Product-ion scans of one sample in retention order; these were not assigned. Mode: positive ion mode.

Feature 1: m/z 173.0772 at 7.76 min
173.078 100
155.971 9
153.975 10
150.012 13
149.940 16
149.920 7
131.953 11
131.927 25
113.121 9
110.970 10
104.990 11

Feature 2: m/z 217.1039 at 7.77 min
217.101 100
212.011 7
209.989 6
202.868 4
199.981 10
199.069 5
195.052 17
194.980 4
192.911 5
176.976 23
174.951 5
173.096 9
159.012 6
156.000 4
151.938 8
142.954 9
139.998 7
133.925 17
123.038 11
116.983 5
105.031 9
88.987 5
82.946 6
81.033 11

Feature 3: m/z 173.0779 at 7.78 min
173.076 100
170.942 5
167.946 5
166.964 4
165.005 4
159.959 4
155.972 8
154.966 5
152.123 4
151.907 9
150.965 5
150.947 5
149.939 22
143.968 5
140.075 8
139.110 4
133.928 12
132.002 6
131.946 6
131.931 6
128.044 4
121.003 8

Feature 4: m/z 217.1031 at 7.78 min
217.102 100
215.259 4
215.076 4
204.091 5
197.150 5
195.966 3
194.971 9
192.974 9
192.952 6
191.999 3
182.013 5
181.078 4
176.951 17
176.012 7
174.949 5
173.981 4
170.067 6
164.017 4
151.936 12
135.922 10
134.072 4
133.916 6
133.906 4
131.984 3
116.969 5
101.058 4

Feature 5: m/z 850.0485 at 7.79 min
850.050 27
847.523 5
808.997 6
807.999 100
807.910 5
712.882 5
675.981 5
643.442 5
611.312 4
543.960 6
448.900 5
438.187 10
437.192 31
436.940 4
431.944 5
383.174 7
359.937 5
245.941 7
160.986 4
119.089 4
84.037 4

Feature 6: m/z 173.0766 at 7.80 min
173.077 100
164.115 8
159.985 8
155.974 7
151.936 5
150.013 5
149.970 6
149.938 5
140.954 6
137.964 7
133.927 8
132.891 3
131.929 16
130.993 6
130.940 5
128.052 8
121.004 4
117.066 8
116.070 7
90.902 7

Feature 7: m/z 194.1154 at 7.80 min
194.116 100
189.091 7
176.971 10
173.079 8
172.970 7
169.988 15
167.066 5
161.955 8
149.133 12
147.091 10
135.044 38

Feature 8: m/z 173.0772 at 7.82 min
173.078 100
164.037 9
162.990 8
159.080 6
153.960 7
151.935 19
150.895 6
150.014 7
148.945 6
142.955 6
137.973 5
132.927 11
131.927 32
130.996 4
130.942 9
128.047 9
120.978 6
116.923 7
90.945 8

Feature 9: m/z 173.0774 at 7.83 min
173.077 100
170.002 5
163.972 4
162.006 7
155.972 2
155.946 4
154.964 12
153.956 3
153.022 5
150.942 3
150.013 3
149.937 8
146.992 3
137.959 6
132.001 5
131.940 5
131.925 8
125.959 5
122.021 6
104.945 4

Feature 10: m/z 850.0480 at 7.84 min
850.043 52
810.002 8
808.998 19
808.003 100
805.629 5
790.985 5
778.912 6
763.621 8
762.113 5
739.915 6
735.316 6
681.743 7
678.835 7
675.984 16
641.643 6
601.708 5
575.816 5
566.978 6
543.278 6
540.938 6
519.519 8
477.224 6
476.793 6
449.954 5
431.953 8
418.043 5
413.253 5
413.089 6
411.932 5
339.908 5
315.161 6
288.997 5
243.114 5
175.976 5
135.056 6
86.098 7

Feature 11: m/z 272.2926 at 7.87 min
272.294 100
253.151 11
252.960 6
248.971 5
248.010 7
247.083 4
233.875 5
232.138 8
230.945 5
217.876 4
207.019 4
205.094 6
199.097 6
189.004 8
139.033 6
134.970 6
114.138 7
97.098 4
89.969 7

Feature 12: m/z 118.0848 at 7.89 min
118.085 100
116.056 3
103.936 3
100.032 4
98.972 11

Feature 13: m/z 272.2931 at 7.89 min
272.295 100
254.847 3
251.087 5
247.909 6
223.862 4
220.005 4
213.005 6
211.148 7
211.061 5
210.986 6
191.016 6
185.100 8
174.899 7
171.009 4
143.060 5
135.001 4
128.987 7
128.112 5

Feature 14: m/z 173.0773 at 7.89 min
173.075 100
170.921 12
158.931 5
153.957 8
153.052 12
150.017 13
149.958 9
149.937 16
146.051 12
140.986 15
137.962 7
135.043 16
133.979 15
133.928 7
132.888 11
131.999 10
131.927 27
130.931 7
129.980 10
128.982 8
110.974 10
108.914 7

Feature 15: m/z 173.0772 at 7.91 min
173.079 100
161.061 12
154.003 12
153.960 7
151.940 25
149.945 17
148.941 9
132.955 9
132.884 6
131.999 7
131.950 11
131.924 11
130.051 14
119.084 13
112.949 9

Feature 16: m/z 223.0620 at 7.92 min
223.062 100
209.967 11
209.009 15
208.032 12
207.159 24
207.029 64
206.798 24
205.197 10
200.971 20
182.991 25
182.958 9
181.981 15
179.003 10
176.992 11
174.989 11
158.018 14
156.982 12
141.007 24
80.946 16

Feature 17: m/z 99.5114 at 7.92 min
98.008 27
97.010 31
96.009 40
92.951 22
89.015 35
88.002 100
87.003 97
83.995 25
79.993 31
78.000 21
74.939 22

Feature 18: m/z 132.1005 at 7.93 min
132.103 100
121.033 16
115.962 10
111.019 27
89.004 13
88.005 14
86.096 58

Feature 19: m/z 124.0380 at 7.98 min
124.038 100
122.016 1
115.962 3
113.963 2
106.077 2
90.948 1
83.057 1
80.047 1
79.017 1
78.031 2

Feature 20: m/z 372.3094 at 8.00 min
372.311 100
355.217 11
355.064 7
354.267 8
347.028 7
346.182 5
337.850 5
336.097 5
334.827 5
333.066 13
331.222 5
325.964 12
322.359 5
321.984 9
317.940 8
316.923 11
314.240 6
313.237 9
313.193 7
313.043 7
292.939 10
268.268 5
264.273 9
247.311 4
241.087 5
240.043 7
234.840 10
220.902 7
211.030 6
209.115 6
207.046 10
192.911 8
136.058 9
133.922 7
85.028 18
82.012 7

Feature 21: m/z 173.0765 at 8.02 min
173.078 100
158.935 7
155.972 15
153.960 7
150.012 16
149.942 18
149.004 7
133.970 12
133.930 17
132.953 8
132.925 7
132.887 9
131.998 15
131.951 6
131.928 54
125.962 6

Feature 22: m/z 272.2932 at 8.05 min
272.293 100
269.865 6
256.118 5
252.885 5
240.101 8
235.204 4
228.812 4
210.972 12
197.019 3
176.011 11
156.009 5
136.932 10
132.996 4
85.103 7

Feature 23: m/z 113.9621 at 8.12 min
113.963 100
102.056 13
100.940 9
90.947 25
89.999 16
89.952 10
86.074 12
85.993 17

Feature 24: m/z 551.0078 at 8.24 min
545.943 14
539.503 66
538.005 17
537.502 34
536.999 55
528.441 22
527.998 100
527.495 32
526.989 55
525.530 15
523.925 15
523.623 14
505.234 18
501.229 13
485.737 14
453.943 24
442.015 13
440.112 15
425.674 16
422.971 13
414.005 12
413.702 15
407.279 14
406.467 13
400.775 15
396.003 16
386.467 14
347.858 16
314.961 14
291.000 14
247.929 13
229.962 14
200.986 13
119.955 12
115.961 24
98.989 18

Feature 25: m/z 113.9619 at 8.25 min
113.964 100
111.037 15
100.944 7
98.014 6
93.958 12
89.999 10

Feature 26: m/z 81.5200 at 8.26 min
79.017 100
76.514 19

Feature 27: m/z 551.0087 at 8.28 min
540.010 14
539.498 28
538.998 17
537.981 13
536.992 21
531.502 14
529.980 12
528.985 19
528.449 18
527.992 100
526.997 28
524.287 12
518.278 13
509.348 17
503.810 14
488.190 14
485.182 11
444.221 11
434.911 12
430.949 14
419.143 13
412.007 11
385.235 16
378.926 14
377.653 15
360.866 14
350.895 11
348.939 14
327.924 12
321.937 12
301.162 21
276.914 11
196.043 15
133.970 14
95.011 13
91.053 12

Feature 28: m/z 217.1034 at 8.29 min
217.103 100
205.035 6
199.896 7
194.963 3
194.031 7
174.999 10
174.957 12
173.984 7
159.005 6
156.930 5
156.891 6
155.852 6
151.936 27
145.098 3
143.041 7
135.924 7
133.929 10
130.929 5
116.982 7
112.991 7

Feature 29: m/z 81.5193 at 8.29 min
80.019 10
79.128 10
79.017 100
76.514 20

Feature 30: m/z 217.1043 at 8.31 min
217.103 100
198.140 6
193.001 9
191.928 5
181.023 5
177.019 5
176.954 7
175.985 3
175.960 4
174.953 5
174.904 8
168.953 6
161.989 3
159.097 7
150.970 6
142.950 5
140.996 6
135.922 11
134.009 5
133.927 11
133.907 7
115.002 8

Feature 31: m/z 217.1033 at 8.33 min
217.105 100
206.154 9
194.977 5
193.015 9
177.054 5
176.951 5
176.083 9
175.216 4
174.978 5
153.934 6
151.941 10
98.974 8

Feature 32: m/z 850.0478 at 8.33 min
850.045 45
829.388 4
810.023 4
809.009 10
808.003 100
807.926 5
789.985 4
786.999 5
765.038 4
760.912 5
675.977 14
670.334 4
655.981 8
649.558 4
627.336 6
615.840 4
571.773 5
552.300 6
414.869 4
341.306 5
321.934 4
274.081 5
245.936 4
244.932 4
236.961 5
227.914 5

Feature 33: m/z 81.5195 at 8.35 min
79.159 7
79.018 100
78.999 16
76.516 27

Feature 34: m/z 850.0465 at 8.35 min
850.059 66
847.470 8
844.031 6
839.423 6
838.938 7
808.992 17
808.003 100
795.746 6
788.035 11
785.323 7
709.067 7
695.987 6
682.580 7
675.980 25
673.661 7
663.389 8
601.013 8
564.363 6
543.966 7
529.426 8
508.951 11
496.255 7
482.996 6
419.714 8
381.263 6
371.198 9
361.163 6
335.944 7
307.975 6
302.350 8
299.155 8
294.105 6
256.961 6
247.929 7
245.928 6
176.980 6

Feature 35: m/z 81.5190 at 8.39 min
79.159 5
79.083 6
79.017 100
76.514 6
76.476 8

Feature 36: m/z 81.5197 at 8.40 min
79.017 100
76.513 30
75.009 8

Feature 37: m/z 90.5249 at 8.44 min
88.023 21
88.005 100
87.003 36
82.994 15
79.016 31
77.997 34

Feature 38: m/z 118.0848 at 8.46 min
118.085 100
109.958 4
95.032 9
76.934 8

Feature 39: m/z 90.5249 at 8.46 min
88.022 32
88.003 39
87.003 100
78.998 22
77.997 7

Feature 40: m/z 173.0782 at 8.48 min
173.080 100
162.988 6
160.983 12
156.983 7
156.885 11
155.977 6
151.941 10
149.959 16
149.936 5
142.953 9
132.981 7
131.928 24
130.061 11
111.981 9
111.935 5
88.012 8

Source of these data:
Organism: Mus musculus
Mass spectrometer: maXis
Health: autism spectrum disorder model
Dataset: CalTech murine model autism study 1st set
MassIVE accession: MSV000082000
